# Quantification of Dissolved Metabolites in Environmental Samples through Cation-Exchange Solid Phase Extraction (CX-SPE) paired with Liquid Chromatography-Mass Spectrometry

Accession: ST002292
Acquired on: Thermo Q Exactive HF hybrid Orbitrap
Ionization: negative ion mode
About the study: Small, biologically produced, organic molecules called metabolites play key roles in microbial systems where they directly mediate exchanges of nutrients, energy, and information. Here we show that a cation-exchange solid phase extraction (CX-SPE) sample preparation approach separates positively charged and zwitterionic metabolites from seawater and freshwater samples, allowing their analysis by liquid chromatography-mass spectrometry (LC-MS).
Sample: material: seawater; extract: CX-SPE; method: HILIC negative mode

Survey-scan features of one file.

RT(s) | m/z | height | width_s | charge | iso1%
593 | 122.035 | 1.7e5 | 12 | - | -
593 | 195.016 | 7.9e4 | 9 | - | -
593 | 174.067 | 5.1e4 | 12 | - | -
593 | 104.024 | 5.0e4 | 7 | - | -
593 | 158.072 | 4.4e4 | 11 | - | -
593 | 152.035 | 3.5e4 | 17 | - | -
594 | 68.013 | 2.8e5 | 9 | - | -
594 | 66.009 | 1.8e5 | 8 | - | -
594 | 138.066 | 1.5e5 | 6 | - | -
594 | 111.055 | 1.4e5 | 20 | - | -
594 | 108.019 | 1.3e5 | 6 | - | -
594 | 111.019 | 8.9e4 | 6 | - | -
594 | 84.019 | 8.1e4 | 10 | - | -
594 | 61.027 | 6.7e4 | 17 | - | -
594 | 69.008 | 5.5e4 | 13 | - | -
594 | 188.057 | 4.5e4 | 28 | - | -
594 | 146.054 | 4.0e4 | 12 | - | -
595 | 87.019 | 1.1e5 | 14 | - | -
595 | 139.975 | 4.3e4 | 23 | - | -
595 | 259.936 | 4.2e4 | 9 | - | -
596 | 61.002 | 1.8e5 | 3 | - | -
596 | 156.066 | 4.3e4 | 42 | - | -
598 | 145.983 | 4.6e4 | 13 | - | -
598 | 210.008 | 4.6e4 | 10 | - | -
598 | 234.042 | 3.8e4 | 25 | - | -
598 | 215.010 | 3.6e4 | 20 | - | -
599 | 224.093 | 4.0e4 | 21 | - | -
600 | 272.019 | 1.7e5 | 114 | - | -
601 | 364.890 | 4.5e4 | 19 | - | -
601 | 108.995 | 3.8e4 | 125 | - | -
602 | 160.062 | 4.2e4 | 9 | - | -
602 | 229.084 | 3.9e4 | 9 | - | -
604 | 176.993 | 2.5e5 | 12 | 2 | 18
604 | 124.051 | 2.0e5 | 10 | - | -
604 | 125.899 | 8.6e4 | 93 | - | -
604 | 116.034 | 5.9e4 | 8 | - | -
604 | 94.997 | 5.6e4 | 10 | - | -
604 | 94.004 | 4.2e4 | 8 | - | -
604 | 140.046 | 4.1e4 | 15 | - | -
604 | 94.740 | 3.8e4 | 17 | - | -
604 | 172.070 | 3.7e4 | 13 | - | -
604 | 199.073 | 3.6e4 | 8 | - | -
604 | 84.044 | 3.5e4 | 14 | - | -
605 | 61.002 | 1.7e5 | 7 | - | -
605 | 65.997 | 1.7e5 | 7 | - | -
605 | 97.040 | 1.1e5 | 8 | - | -
605 | 100.039 | 1.1e5 | 67 | - | -
605 | 76.987 | 5.1e4 | 8 | - | -
605 | 137.046 | 4.0e4 | 6 | - | -
607 | 212.133 | 7.3e4 | 22 | - | -
607 | 174.067 | 4.5e4 | 8 | - | -
607 | 177.992 | 4.0e4 | 7 | - | -
608 | 537.213 | 5.3e4 | 65 | - | -
608 | 251.995 | 4.2e4 | 9 | - | -
609 | 118.050 | 8.5e4 | 14 | - | -
611 | 114.935 | 1.5e5 | 72 | - | -
611 | 196.064 | 6.5e4 | 16 | - | -
611 | 210.004 | 4.1e4 | 8 | - | -
612 | 146.024 | 8.0e4 | 171 | - | -
612 | 166.014 | 7.1e4 | 12 | - | -
614 | 61.001 | 2.7e5 | 3 | - | -
614 | 94.997 | 4.4e4 | 8 | - | -
614 | 234.933 | 4.0e4 | 29 | - | -
615 | 124.001 | 5.4e4 | 25 | - | -
616 | 339.121 | 6.8e4 | 10 | - | -
616 | 95.984 | 4.4e4 | 12 | - | -
617 | 293.176 | 1.5e5 | 6 | - | -
617 | 235.122 | 1.3e5 | 5 | - | -
617 | 134.864 | 9.7e4 | 5 | - | -
617 | 94.962 | 5.5e4 | 68 | - | -
617 | 168.024 | 4.4e4 | 7 | - | -
617 | 170.027 | 3.6e4 | 5 | - | -
618 | 61.027 | 7.7e4 | 18 | - | -
618 | 339.905 | 7.1e4 | 60 | - | -
618 | 78.973 | 5.4e4 | 115 | - | -
618 | 179.997 | 4.7e4 | 11 | - | -
618 | 76.003 | 3.6e4 | 8 | - | -
619 | 184.062 | 3.0e5 | 4 | - | -
619 | 124.051 | 2.9e5 | 11 | - | -
619 | 187.062 | 2.9e5 | 4 | - | -
619 | 149.046 | 2.9e5 | 4 | - | -
619 | 346.872 | 2.8e5 | 4 | - | -
619 | 158.072 | 2.7e5 | 4 | - | -
619 | 185.083 | 2.7e5 | 4 | - | -
619 | 146.072 | 2.7e5 | 5 | - | -
619 | 201.078 | 2.7e5 | 4 | - | -
619 | 156.996 | 2.7e5 | 4 | - | -
619 | 160.051 | 2.7e5 | 4 | - | -
619 | 179.057 | 2.6e5 | 4 | - | -
619 | 94.004 | 2.6e5 | 4 | - | -
619 | 72.992 | 2.5e5 | 4 | - | -
619 | 210.078 | 2.4e5 | 4 | - | -
619 | 348.870 | 2.4e5 | 4 | - | -
619 | 173.046 | 2.4e5 | 5 | - | -
619 | 161.046 | 2.4e5 | 5 | - | -
619 | 158.046 | 2.3e5 | 5 | - | -
619 | 249.970 | 2.2e5 | 6 | - | -
619 | 97.040 | 2.2e5 | 3 | - | -
619 | 178.062 | 2.2e5 | 4 | - | -
619 | 183.067 | 2.2e5 | 4 | - | -
619 | 151.062 | 2.1e5 | 5 | - | -
619 | 174.067 | 2.1e5 | 5 | - | -
619 | 119.024 | 2.1e5 | 4 | - | -
619 | 133.040 | 2.0e5 | 4 | - | -
619 | 138.066 | 2.0e5 | 13 | - | -
619 | 152.046 | 1.9e5 | 4 | - | -
619 | 137.035 | 1.9e5 | 5 | - | -
619 | 191.094 | 1.9e5 | 4 | - | -
619 | 164.046 | 1.9e5 | 4 | - | -
619 | 108.056 | 1.9e5 | 5 | - | -
619 | 114.019 | 1.9e5 | 12 | - | -
619 | 174.078 | 1.8e5 | 4 | - | -
619 | 228.089 | 1.8e5 | 4 | - | -
619 | 94.040 | 1.8e5 | 3 | - | -
619 | 84.019 | 1.8e5 | 4 | - | -
619 | 111.019 | 1.7e5 | 5 | - | -
619 | 190.073 | 1.7e5 | 5 | - | -
619 | 88.003 | 1.7e5 | 4 | - | -
619 | 99.019 | 1.7e5 | 31 | - | -
619 | 169.052 | 1.6e5 | 4 | - | -
619 | 165.077 | 1.6e5 | 4 | - | -
619 | 138.030 | 1.6e5 | 4 | - | -
619 | 102.055 | 1.6e5 | 182 | - | -
619 | 161.082 | 1.6e5 | 4 | - | -
619 | 201.089 | 1.6e5 | 6 | - | -
619 | 243.100 | 1.6e5 | 4 | - | -
619 | 135.056 | 1.6e5 | 5 | - | -
619 | 239.106 | 1.5e5 | 4 | - | -
619 | 154.061 | 1.5e5 | 4 | - | -
619 | 241.085 | 1.5e5 | 4 | - | -
619 | 140.046 | 1.5e5 | 4 | - | -
619 | 149.083 | 1.5e5 | 3 | - | -
619 | 200.057 | 1.5e5 | 3 | - | -
619 | 96.969 | 1.5e5 | 20 | - | -
619 | 188.057 | 1.5e5 | 6 | - | -
619 | 146.035 | 1.5e5 | 4 | - | -
619 | 203.093 | 1.5e5 | 4 | - | -
619 | 134.071 | 1.4e5 | 5 | - | -
619 | 204.089 | 1.4e5 | 6 | - | -
619 | 255.100 | 1.4e5 | 3 | - | -
619 | 113.035 | 1.4e5 | 5 | - | -
619 | 125.035 | 1.4e5 | 13 | - | -
619 | 110.071 | 1.4e5 | 4 | - | -
619 | 232.084 | 1.4e5 | 4 | - | -
619 | 230.105 | 1.4e5 | 5 | - | -
619 | 205.073 | 1.3e5 | 3 | - | -
619 | 182.047 | 1.3e5 | 4 | - | -
619 | 96.056 | 1.3e5 | 7 | - | -
619 | 84.008 | 1.3e5 | 97 | - | -
619 | 211.074 | 1.3e5 | 3 | - | -
619 | 199.073 | 1.3e5 | 5 | - | -
619 | 215.105 | 1.3e5 | 3 | - | -
619 | 127.050 | 1.3e5 | 5 | - | -
619 | 87.019 | 1.3e5 | 5 | - | -
619 | 217.073 | 1.3e5 | 4 | - | -
619 | 167.053 | 1.2e5 | 9 | - | -
619 | 218.068 | 1.2e5 | 5 | - | -
619 | 150.030 | 1.2e5 | 5 | - | -
619 | 116.024 | 1.2e5 | 5 | - | -
619 | 193.073 | 1.2e5 | 5 | - | -
619 | 176.057 | 1.2e5 | 3 | - | -
619 | 257.939 | 1.2e5 | 14 | - | -
619 | 162.078 | 1.1e5 | 5 | - | -
619 | 120.019 | 1.1e5 | 5 | - | -
619 | 237.090 | 1.1e5 | 4 | - | -
619 | 139.050 | 1.1e5 | 7 | - | -
619 | 156.056 | 1.1e5 | 5 | - | -
619 | 227.105 | 1.1e5 | 32 | - | -
619 | 172.991 | 1.1e5 | 5 | - | -
619 | 231.100 | 1.1e5 | 4 | - | -
619 | 104.024 | 1.0e5 | 6 | - | -
619 | 95.060 | 1.0e5 | 6 | - | -
619 | 251.105 | 1.0e5 | 4 | - | -
619 | 109.051 | 1.0e5 | 5 | - | -
619 | 203.057 | 1.0e5 | 4 | - | -
619 | 158.035 | 9.8e4 | 5 | - | -
619 | 191.057 | 9.8e4 | 4 | - | -
619 | 119.035 | 9.8e4 | 3 | - | -
619 | 215.068 | 9.8e4 | 6 | - | -
619 | 78.918 | 9.7e4 | 4 | - | -
619 | 135.030 | 9.7e4 | 4 | - | -
619 | 80.916 | 9.6e4 | 4 | - | -
619 | 67.029 | 9.6e4 | 15 | - | -
619 | 224.094 | 9.5e4 | 5 | - | -
619 | 99.055 | 9.4e4 | 7 | - | -
619 | 226.109 | 9.3e4 | 5 | - | -
619 | 110.024 | 9.3e4 | 14 | - | -
619 | 89.013 | 9.1e4 | 7 | - | -
619 | 214.109 | 9.1e4 | 3 | - | -
619 | 199.062 | 9.0e4 | 3 | - | -
619 | 112.051 | 8.9e4 | 3 | - | -
619 | 257.116 | 8.8e4 | 5 | - | -
619 | 176.046 | 8.8e4 | 4 | - | -
619 | 126.030 | 8.7e4 | 7 | - | -
619 | 93.018 | 8.6e4 | 6 | - | -
619 | 164.082 | 8.5e4 | 7 | - | -
619 | 127.025 | 8.5e4 | 11 | - | -
619 | 123.019 | 8.4e4 | 5 | - | -
619 | 188.094 | 8.3e4 | 9 | - | -
619 | 170.046 | 8.2e4 | 8 | - | -
